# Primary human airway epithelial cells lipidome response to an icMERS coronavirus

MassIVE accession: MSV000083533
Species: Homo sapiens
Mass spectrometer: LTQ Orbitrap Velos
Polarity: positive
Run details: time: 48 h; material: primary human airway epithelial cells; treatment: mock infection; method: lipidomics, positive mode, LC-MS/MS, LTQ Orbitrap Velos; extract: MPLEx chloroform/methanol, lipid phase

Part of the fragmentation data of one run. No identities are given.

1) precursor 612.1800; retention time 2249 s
strong (>30%): 355.069 356.069 357.067
medium (5-30%): 149.045 151.041 167.055 221.084 222.084 223.080 239.095 240.095 241.091 281.051 283.048 285.009 286.009 287.006 299.061 300.061 301.058 402.981 417.034 420.992
weak (<5%): 150.044 282.052 346.975 400.983 401.984 415.036 419.994 597.501

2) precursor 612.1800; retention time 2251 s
strong (>30%): 355.052 356.048 357.042
medium (5-30%): 282.967 527.275 579.202 593.475 594.439 595.380 597.599
weak (<5%): 221.066 281.061 371.188 372.181 373.158 475.502 556.544

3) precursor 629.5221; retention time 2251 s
strong (>30%): 517.397 629.522
medium (5-30%): 431.337 475.399 543.461
weak (<5%): 363.274 461.334 487.398 557.476 614.498

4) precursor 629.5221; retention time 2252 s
strong (>30%): 517.396
medium (5-30%): 431.361 461.353 475.464 487.429 518.081 543.499
weak (<5%): 364.290

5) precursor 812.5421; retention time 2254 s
strong (>30%): 207.991 605.594 627.620 714.685 725.575
medium (5-30%): 184.010 454.360 753.631 754.647 794.380 795.545
weak (<5%): 629.621 645.770 727.574 752.835

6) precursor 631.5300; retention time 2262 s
strong (>30%): 518.498 519.451
medium (5-30%): 432.364 433.370 476.437 477.476 545.528
weak (<5%): 489.439 517.435 544.548

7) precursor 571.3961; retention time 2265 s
strong (>30%): 511.438 553.416 554.426 563.216
medium (5-30%): 282.948 286.243 309.303 325.250 333.284 347.331 365.255 369.306 371.229 372.186 383.300 385.250 426.488 431.180 453.394 459.392 479.312 481.166 486.304 487.258 497.659 498.575 510.479 513.460 515.307 527.298 534.483 535.484 537.361 543.570 552.377 566.179

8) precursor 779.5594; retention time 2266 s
strong (>30%): 681.798 721.659 761.486
medium (5-30%): 358.197 389.308 390.106 417.457 436.143 453.189 472.231 477.915 494.748 509.528 546.872 553.382 587.238 605.567 629.752 631.475 649.470 678.610 693.551 695.155 697.892 703.671 716.376 719.616 720.776 723.661 735.356 736.686 741.647 748.477 752.667 762.325 771.718

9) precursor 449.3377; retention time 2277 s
strong (>30%): 431.394
medium (5-30%): 323.292 388.404 389.339 391.364 403.366 413.414 432.335 433.264
weak (<5%): 109.030 137.126 237.281 249.153 347.351 375.325 393.208 407.303

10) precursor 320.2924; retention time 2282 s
strong (>30%): 302.314 303.245
medium (5-30%): 95.080 96.049 98.124 109.119 121.115 123.025 125.146 149.181 157.149 164.122 165.090 176.205 177.199 193.156 196.183 204.959 208.083 211.197 221.206 222.217 234.109 235.154 245.116 257.125 260.163 262.212 264.241 276.231 278.162 279.197 284.341
weak (<5%): 110.136 152.161 194.219

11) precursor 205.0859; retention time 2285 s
strong (>30%): 149.109 187.182
medium (5-30%): 79.951 111.136 121.130 123.121 135.125 145.032 163.204 163.941 177.076
weak (<5%): 107.081 159.107 200.223

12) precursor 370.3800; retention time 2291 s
strong (>30%): 352.334
medium (5-30%): 334.357 335.291 353.263
weak (<5%): 310.375

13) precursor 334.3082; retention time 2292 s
strong (>30%): 316.295 317.219
medium (5-30%): 101.118 113.155 141.170 155.068 157.054 162.042 163.115 165.156 167.174 169.924 177.142 189.117 191.075 204.151 205.151 249.137 274.182 299.184 306.355 317.949
weak (<5%): 98.098 127.088 135.165 137.086 149.100 197.165 209.250 218.196 223.249 233.058 241.184 257.178 276.973 298.117

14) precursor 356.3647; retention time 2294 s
strong (>30%): 338.334 356.360
medium (5-30%): 201.903 296.286 299.237 300.291 321.365 328.388 339.268
weak (<5%): 103.995 212.202 244.228 269.097 297.172 298.170 301.206 312.320 313.203 324.197 326.375 347.746

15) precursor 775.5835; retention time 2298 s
strong (>30%): 184.073
medium (5-30%): 185.077 478.245
weak (<5%): 132.132 139.030 472.986 507.840 538.910

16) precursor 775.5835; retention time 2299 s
strong (>30%): 184.024 399.245 478.321 715.528 757.732 758.724 775.580
medium (5-30%): 185.003 339.347 340.389 429.295 463.262 490.178 491.204 563.527 590.576 626.318 633.957 634.665 648.476 651.802 652.743 653.959 655.622 671.744 677.518 690.340 691.297 699.586 701.911 713.636 729.644 730.688 731.390 732.582 739.836

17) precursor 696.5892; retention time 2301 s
strong (>30%): 399.327 599.612 609.474 638.531 678.424 679.565
medium (5-30%): 311.339 320.025 367.323 398.268 450.418 459.520 547.172 562.507 567.366 572.637 573.504 576.337 577.519 581.412 598.579 607.725 611.483 612.265 620.415 635.427 636.486 637.501 639.495 640.347 648.618 653.642 660.360 661.437 664.637 680.408

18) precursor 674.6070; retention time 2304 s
strong (>30%): 594.224 611.274 618.537 619.425 638.622 656.513 657.509
medium (5-30%): 364.318 377.218 419.489 489.302 505.265 513.335 540.750 545.446 554.035 569.478 570.407 576.547 587.538 589.292 590.358 601.361 602.276 613.948 614.587 615.681 616.465 617.475 625.421 628.513 629.504 639.448 646.505 658.523 665.408

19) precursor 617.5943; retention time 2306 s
strong (>30%): 561.372 599.541
medium (5-30%): 305.268 314.269 320.266 352.223 357.379 399.399 400.349 411.465 433.502 445.405 449.367 489.442 497.283 499.489 505.501 516.466 519.473 531.979 533.125 539.366 543.428 544.500 545.394 554.414 555.390 557.437 558.535 559.367 571.550 573.588 581.167 581.887 589.537 600.584

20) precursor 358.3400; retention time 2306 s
strong (>30%): 296.331
medium (5-30%): 103.907 106.888 230.777 274.211 296.825 353.939 354.054

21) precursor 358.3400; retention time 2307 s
strong (>30%): 239.275 298.334 341.269
medium (5-30%): 105.114 123.144 137.143 151.191 215.114 317.057
weak (<5%): 133.107 240.114 246.203 255.279 295.114 299.333 316.231 322.370 323.207

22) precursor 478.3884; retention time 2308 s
strong (>30%): 460.435 461.337
medium (5-30%): 208.248 295.172 391.384 393.102 405.276 418.285 419.298 420.373 432.440 442.448 446.498 459.552
weak (<5%): 124.955 152.127 181.079 209.240 210.205 222.056 293.221 296.219 301.263 320.255 359.234 365.328 378.086 379.230 397.376 402.446 404.409 415.309 416.838 423.189 433.444 450.508

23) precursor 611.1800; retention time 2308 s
strong (>30%): 355.069 356.069
medium (5-30%): 149.045 221.084 222.084 239.094 240.096 281.051 282.051 285.008 286.009 299.061 300.061 401.981 415.033 416.036
weak (<5%): 167.055 419.994 554.318

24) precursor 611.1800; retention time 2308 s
strong (>30%): 355.059 356.064
medium (5-30%): 372.162 554.478 578.150 592.563 593.460
weak (<5%): 221.030 222.134 281.146 282.107 371.155 576.960 594.372

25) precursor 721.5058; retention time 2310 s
strong (>30%): 184.053 597.577 623.520 636.357 663.491 703.370 704.524
medium (5-30%): 199.056 311.387 327.154 345.062 364.293 423.294 424.326 430.387 464.388 504.743 515.414 533.095 534.509 547.026 561.527 589.404 591.250 601.488 603.487 606.842 627.515 632.664 637.103 647.638 657.818 661.330 662.297 689.369 691.642

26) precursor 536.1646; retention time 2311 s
strong (>30%): 149.045 281.051 299.061 415.036
medium (5-30%): 167.055 221.084 223.063 239.095 341.017 344.976 359.028
weak (<5%): 225.043 326.965

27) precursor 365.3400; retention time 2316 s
strong (>30%): 109.101 113.060 123.117 137.132 151.148 365.337
medium (5-30%): 95.086 97.101 111.080 111.117 123.080 125.132 127.075 135.116 137.096 141.091 149.132 151.112 155.106 165.127 165.163 169.122 179.143 179.179 183.137 193.159 193.194 197.153 207.174 211.169 225.184 239.199 281.247 307.299 319.335 347.330

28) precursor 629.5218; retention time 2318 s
strong (>30%): 517.396 629.521
medium (5-30%): 431.336 475.398 543.461
weak (<5%): 363.274 461.334 487.398 614.498

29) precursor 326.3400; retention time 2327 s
strong (>30%): 284.335 298.291 308.324
medium (5-30%): 183.212 194.095 206.179 207.258 219.179 238.293 240.253 252.220 258.300 266.307 279.261 281.194 282.180 290.335 309.183 310.251
weak (<5%): 124.079 129.137 172.056 181.231 220.122 220.988 222.209 242.223 249.079 253.066 268.304 269.321 316.781

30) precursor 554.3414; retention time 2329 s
strong (>30%): 207.079 519.320 537.499
medium (5-30%): 117.031 128.911 221.097 311.171 325.282 441.336 496.422 536.524
weak (<5%): 233.094 235.192 469.255 494.375 535.561

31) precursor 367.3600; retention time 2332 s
strong (>30%): 331.352 349.352
medium (5-30%): 95.126 97.085 109.034 111.132 123.058 125.159 137.147 149.053 163.121 177.229 191.200 205.181 233.225 291.307 297.318 307.087 309.377 311.271 321.337 350.251 367.363
weak (<5%): 81.117 139.108 151.189 165.183 184.160 193.245 241.280 255.317 268.238 279.272 282.350 325.380 339.255

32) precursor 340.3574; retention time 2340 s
strong (>30%): 312.376
medium (5-30%): 296.345 322.301
weak (<5%): 323.282

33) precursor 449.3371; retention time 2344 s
strong (>30%): 431.399
medium (5-30%): 123.116 388.455 389.365 391.279 393.351 403.320 405.374 413.407 432.366 433.173
weak (<5%): 109.068 151.143 185.110 205.195 267.265 323.267 335.046 349.350 373.191 390.367 404.371 434.141

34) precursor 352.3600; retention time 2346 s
strong (>30%): 334.267
medium (5-30%): 109.094 125.141 142.136 170.169 184.212 198.186 208.202 212.171 254.255 268.268 282.206 292.189 296.357 306.314 335.299
weak (<5%): 151.191 156.150 179.175 180.161 183.170 219.235 222.208 224.794 248.284 265.179 293.196

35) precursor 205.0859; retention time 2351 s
strong (>30%): 135.181 147.071 164.210 171.146 177.140 187.173
medium (5-30%): 95.126 107.147 132.961 145.081 147.853 149.970 176.214

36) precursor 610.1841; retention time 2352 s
strong (>30%): 149.045 221.084 239.095 285.009 299.061 355.070
medium (5-30%): 167.055 225.042 266.999 281.051 344.976 400.985 415.037 418.995
weak (<5%): 268.978 359.028

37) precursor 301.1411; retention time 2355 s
strong (>30%): 283.282 284.259
medium (5-30%): 133.102 147.166 149.094 155.134 163.159 165.179 179.207 183.139 187.056 189.018 197.097 199.075 203.160 217.030 227.193 231.225 241.134 243.214 245.790 257.088 259.148 265.274 271.235 272.202
weak (<5%): 136.991 140.046 159.177 170.090 182.165 209.010 264.224 287.350

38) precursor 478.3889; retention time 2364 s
strong (>30%): 300.338 460.467
medium (5-30%): 393.264 418.350 459.814 461.425
weak (<5%): 301.310 420.503 433.887 442.473 443.350 446.528 469.920

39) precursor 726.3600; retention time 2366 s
strong (>30%): 146.981 542.490 543.493 666.482
medium (5-30%): 120.966 189.883 231.756 249.052 337.276 347.788 360.745 469.989 605.545 606.555 627.532 628.536 654.612 667.488 709.016

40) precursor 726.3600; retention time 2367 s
strong (>30%): 627.616 628.583 666.548 667.626
medium (5-30%): 363.262 364.326 390.332 542.656 543.539 630.615 641.184 668.521 682.619 683.651 691.442 707.529 708.649 709.657
weak (<5%): 527.186 603.052 605.747 606.573 650.104 690.396
